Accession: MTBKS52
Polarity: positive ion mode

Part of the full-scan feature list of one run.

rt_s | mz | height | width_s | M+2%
996 | 555.565 | 2.2e1 | 3 | -
996 | 102.089 | 2.0e1 | 6 | -
996 | 583.490 | 1.3e1 | 5 | -
996 | 562.541 | 5.4e1 | 7 | -
996 | 574.525 | 4.4e1 | 5 | -
996 | 553.553 | 4.1e1 | 4 | -
996 | 567.563 | 3.6e1 | 4 | -
996 | 734.716 | 2.9e1 | 2 | -
996 | 571.508 | 2.7e1 | 4 | -
996 | 521.492 | 2.4e1 | 9 | -
997 | 563.533 | 4.9e1 | 5 | -
997 | 649.653 | 4.1e1 | 3 | -
997 | 603.572 | 3.9e1 | 9 | -
997 | 697.646 | 2.7e1 | 5 | -
997 | 443.329 | 2.1e1 | 4 | -
997 | 585.508 | 2.0e1 | 5 | -
997 | 667.573 | 1.9e1 | 5 | -
997 | 495.466 | 1.7e1 | 6 | -
997 | 927.241 | 1.3e1 | 5 | -
997 | 447.372 | 1.1e1 | 5 | -
998 | 642.592 | 4.2e1 | 7 | -
998 | 705.544 | 3.6e1 | 3 | -
998 | 617.568 | 3.5e1 | 4 | -
998 | 217.109 | 3.0e1 | 12 | -
998 | 611.644 | 2.9e1 | 2 | -
998 | 764.556 | 2.3e1 | 6 | -
998 | 250.182 | 1.5e1 | 5 | -
998 | 607.596 | 5.7e1 | 5 | -
998 | 659.615 | 4.4e1 | 12 | -
998 | 540.544 | 4.0e1 | 5 | -
998 | 406.337 | 3.7e1 | 6 | -
998 | 508.483 | 3.7e1 | 6 | -
998 | 559.508 | 3.3e1 | 7 | -
998 | 598.633 | 2.7e1 | 4 | -
998 | 529.431 | 2.2e1 | 7 | -
998 | 273.171 | 1.8e1 | 5 | -
998 | 725.661 | 1.3e1 | 4 | -
998 | 459.334 | 1.1e1 | 4 | -
999 | 548.515 | 4.3e1 | 14 | -
999 | 666.694 | 4.2e1 | 7 | -
999 | 673.642 | 3.3e1 | 5 | -
999 | 480.454 | 2.5e1 | 4 | -
999 | 380.333 | 2.1e1 | 3 | -
999 | 438.382 | 2.0e1 | 5 | -
999 | 740.708 | 2.0e1 | 3 | -
999 | 170.101 | 1.4e1 | 10 | -
999 | 664.674 | 6.1e1 | 9 | -
999 | 660.638 | 5.1e1 | 5 | -
999 | 657.615 | 3.0e1 | 4 | -
999 | 544.486 | 2.5e1 | 7 | -
999 | 424.381 | 2.2e1 | 7 | -
999 | 758.748 | 1.7e1 | 3 | -
999 | 484.487 | 1.5e1 | 5 | -
999 | 738.691 | 1.3e1 | 4 | -
1000 | 567.576 | 3.4e1 | 9 | -
1000 | 612.643 | 2.5e1 | 4 | -
1000 | 542.585 | 2.0e1 | 4 | -
1000 | 513.538 | 1.3e1 | 5 | -
1000 | 338.350 | 5.0e1 | 6 | -
1000 | 554.566 | 5.0e1 | 12 | -
1000 | 522.509 | 3.5e1 | 5 | -
1000 | 498.502 | 2.6e1 | 6 | -
1000 | 701.677 | 2.1e1 | 3 | -
1001 | 673.633 | 2.8e1 | 5 | -
1001 | 525.524 | 2.7e1 | 7 | -
1001 | 113.134 | 2.2e1 | 2 | -
1001 | 612.174 | 9.1e0 | 4 | -
1001 | 668.620 | 3.3e1 | 4 | -
1001 | 146.980 | 3.2e1 | 4 | -
1001 | 643.583 | 2.8e1 | 5 | -
1001 | 129.991 | 1.8e1 | 16 | -
1001 | 143.965 | 1.2e1 | 6 | -
1001 | 784.785 | 1.0e1 | 4 | -
1002 | 576.560 | 5.5e1 | 6 | -
1002 | 547.496 | 3.1e1 | 10 | -
1002 | 341.274 | 1.7e1 | 5 | -
1002 | 538.534 | 5.7e1 | 7 | -
1002 | 616.578 | 5.7e1 | 11 | -
1002 | 633.613 | 5.2e1 | 2 | -
1002 | 670.640 | 3.5e1 | 6 | -
1002 | 385.295 | 2.4e1 | 5 | -
1002 | 475.375 | 1.3e1 | 6 | -
1003 | 338.345 | 5.3e1 | 5 | -
1003 | 600.540 | 3.8e1 | 4 | -
1003 | 146.986 | 3.8e1 | 5 | -
1003 | 579.563 | 4.7e1 | 6 | -
1003 | 641.573 | 2.6e1 | 4 | -
1003 | 681.625 | 2.4e1 | 6 | -
1003 | 509.485 | 2.0e1 | 5 | -
1003 | 697.576 | 1.6e1 | 4 | -
1003 | 623.511 | 1.3e1 | 5 | -
1004 | 662.662 | 5.0e1 | 4 | -
1004 | 680.721 | 3.0e1 | 5 | -
1004 | 507.475 | 2.6e1 | 11 | -
1004 | 487.372 | 2.2e1 | 8 | -
1004 | 408.366 | 1.2e1 | 4 | -
1004 | 685.454 | 1.1e1 | 4 | -
1004 | 676.670 | 5.3e1 | 11 | -
1004 | 565.555 | 4.7e1 | 5 | -
1004 | 445.328 | 3.1e1 | 4 | -
1004 | 612.540 | 3.0e1 | 6 | -
1004 | 313.241 | 2.8e1 | 9 | -
1004 | 523.506 | 2.6e1 | 5 | -
1004 | 664.491 | 2.2e1 | 4 | -
1004 | 749.770 | 1.3e1 | 4 | -
1005 | 574.540 | 4.5e1 | 7 | -
1005 | 631.600 | 4.4e1 | 5 | -
1005 | 571.493 | 2.4e1 | 6 | -
1005 | 103.960 | 2.3e1 | 13 | -
1005 | 136.027 | 1.8e1 | 18 | -
1005 | 664.683 | 5.0e1 | 6 | -
1005 | 588.552 | 4.8e1 | 8 | -
1005 | 551.538 | 3.7e1 | 10 | -
1005 | 651.655 | 3.7e1 | 4 | -
1005 | 556.589 | 3.0e1 | 11 | -
1005 | 535.493 | 2.9e1 | 3 | -
1005 | 712.690 | 2.3e1 | 4 | -
1005 | 380.342 | 2.1e1 | 4 | -
1005 | 339.359 | 1.8e1 | 5 | -
1005 | 447.357 | 1.1e1 | 4 | -
1006 | 638.643 | 5.5e1 | 5 | -
1006 | 649.652 | 4.4e1 | 7 | -
1006 | 546.503 | 3.7e1 | 5 | -
1006 | 575.528 | 3.3e1 | 8 | -
1006 | 508.483 | 3.2e1 | 4 | -
1006 | 424.364 | 2.2e1 | 4 | -
1006 | 522.510 | 4.3e1 | 5 | -
1006 | 534.504 | 3.9e1 | 5 | -
1006 | 661.650 | 3.8e1 | 5 | -
1006 | 623.638 | 3.7e1 | 5 | -
1006 | 508.493 | 3.6e1 | 7 | -
1006 | 702.682 | 3.3e1 | 11 | -
1006 | 670.627 | 3.2e1 | 6 | -
1006 | 501.404 | 2.1e1 | 5 | -
1007 | 692.688 | 5.6e1 | 3 | -
1007 | 658.620 | 5.2e1 | 3 | -
1007 | 548.526 | 5.2e1 | 3 | -
1007 | 635.619 | 5.0e1 | 14 | -
1007 | 628.578 | 4.8e1 | 12 | -
1007 | 338.349 | 4.7e1 | 4 | -
1007 | 642.605 | 3.6e1 | 6 | -
1007 | 677.674 | 2.9e1 | 4 | -
1007 | 523.516 | 2.9e1 | 3 | -
1007 | 685.644 | 2.8e1 | 7 | -
1007 | 358.269 | 1.3e1 | 5 | -
1007 | 555.457 | 1.3e1 | 4 | -
1007 | 593.581 | 5.9e1 | 18 | -
1007 | 567.565 | 3.8e1 | 7 | -
1007 | 436.354 | 3.3e1 | 8 | -
1007 | 341.269 | 2.0e1 | 4 | -
1007 | 493.452 | 1.9e1 | 4 | -
1008 | 587.529 | 3.7e1 | 13 | -
1008 | 504.463 | 2.0e1 | 5 | -
1008 | 733.700 | 1.9e1 | 4 | -
1008 | 167.037 | 1.9e1 | 5 | -
1008 | 581.578 | 5.0e1 | 12 | -
1008 | 603.561 | 4.5e1 | 12 | -
1008 | 526.538 | 3.7e1 | 10 | -
1008 | 399.315 | 3.1e1 | 5 | -
1008 | 570.606 | 2.5e1 | 5 | -
1008 | 437.386 | 1.9e1 | 5 | -
1009 | 602.558 | 5.9e1 | 3 | -
1009 | 554.571 | 5.3e1 | 6 | -
1009 | 589.548 | 4.3e1 | 16 | -
1009 | 628.590 | 4.1e1 | 4 | -
1009 | 655.599 | 3.4e1 | 6 | -
1009 | 698.649 | 3.2e1 | 2 | -
1009 | 654.598 | 2.9e1 | 3 | -
1009 | 625.649 | 2.2e1 | 5 | -
1009 | 684.635 | 3.5e1 | 6 | -
1009 | 599.522 | 3.0e1 | 4 | -
1009 | 750.548 | 2.6e1 | 7 | -
1009 | 611.528 | 2.3e1 | 7 | -
1009 | 558.508 | 2.3e1 | 4 | -
1010 | 562.543 | 5.8e1 | 7 | -
1010 | 600.545 | 5.4e1 | 4 | -
1010 | 678.697 | 5.1e1 | 5 | -
1010 | 647.636 | 4.1e1 | 10 | -
1010 | 637.658 | 3.7e1 | 6 | -
1010 | 149.025 | 3.0e1 | 3 | -
1010 | 399.324 | 2.7e1 | 3 | -
1010 | 506.480 | 2.5e1 | 3 | -
1010 | 355.292 | 1.6e1 | 5 | -
1010 | 652.648 | 5.7e1 | 10 | -
1010 | 633.608 | 5.2e1 | 8 | -
1010 | 688.664 | 4.7e1 | 9 | -
1010 | 563.531 | 4.6e1 | 3 | -
1010 | 574.532 | 4.2e1 | 4 | -
1010 | 537.181 | 2.9e1 | 2 | -
1010 | 665.668 | 2.9e1 | 8 | -
1010 | 541.549 | 2.5e1 | 4 | -
1010 | 520.497 | 2.5e1 | 8 | -
1010 | 526.436 | 2.0e1 | 4 | -
1010 | 505.441 | 1.9e1 | 7 | -
1010 | 124.091 | 1.5e1 | 19 | -
1011 | 614.571 | 4.5e1 | 6 | -
1011 | 534.511 | 4.1e1 | 2 | -
1011 | 615.558 | 4.0e1 | 4 | -
1011 | 663.491 | 3.7e1 | 7 | -
1011 | 508.486 | 3.3e1 | 3 | -
